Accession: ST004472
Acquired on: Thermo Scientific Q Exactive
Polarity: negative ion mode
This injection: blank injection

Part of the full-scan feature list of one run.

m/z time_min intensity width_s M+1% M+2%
127.040 2.65 6.4e4 10 - -
173.081 2.65 5.6e4 3 - -
373.332 2.65 5.1e4 3 - -
431.086 2.65 4.8e4 3 - -
406.165 2.65 3.2e5 7 - -
115.076 2.65 2.7e5 20 - -
344.380 2.65 1.1e5 5 - -
294.931 2.65 9.0e4 9 - -
105.960 2.65 7.7e4 9 - -
433.217 2.65 6.9e4 4 - -
275.165 2.65 6.0e4 3 - -
183.102 2.65 5.8e4 4 - -
466.186 2.65 5.3e4 2 - -
361.180 2.66 4.4e5 4 34 -
183.081 2.66 3.7e5 5 - -
353.156 2.66 3.3e5 6 - -
343.379 2.66 2.8e5 3 - -
150.009 2.66 1.7e5 6 - -
151.040 2.66 1.5e5 10 - -
163.896 2.66 1.1e5 8 - -
207.117 2.66 7.4e4 5 - -
234.150 2.66 7.3e4 2 - -
325.159 2.66 7.2e4 3 - -
211.112 2.66 7.2e4 4 - -
333.149 2.66 3.5e5 8 35 -
683.582 2.66 3.3e5 4 39 -
283.191 2.66 2.8e5 9 - -
387.196 2.66 1.5e5 4 - -
236.141 2.66 1.4e5 5 - -
164.973 2.66 1.2e5 6 - -
167.071 2.66 1.2e5 7 - -
249.149 2.66 1.2e5 7 - -
378.178 2.66 1.0e5 4 - -
419.222 2.66 9.0e4 3 - -
136.891 2.66 7.9e4 16 - -
378.249 2.66 7.6e4 3 - -
201.076 2.66 7.5e4 4 - -
99.045 2.66 7.3e4 10 - -
525.111 2.66 7.0e4 6 - -
428.151 2.66 6.2e4 5 - -
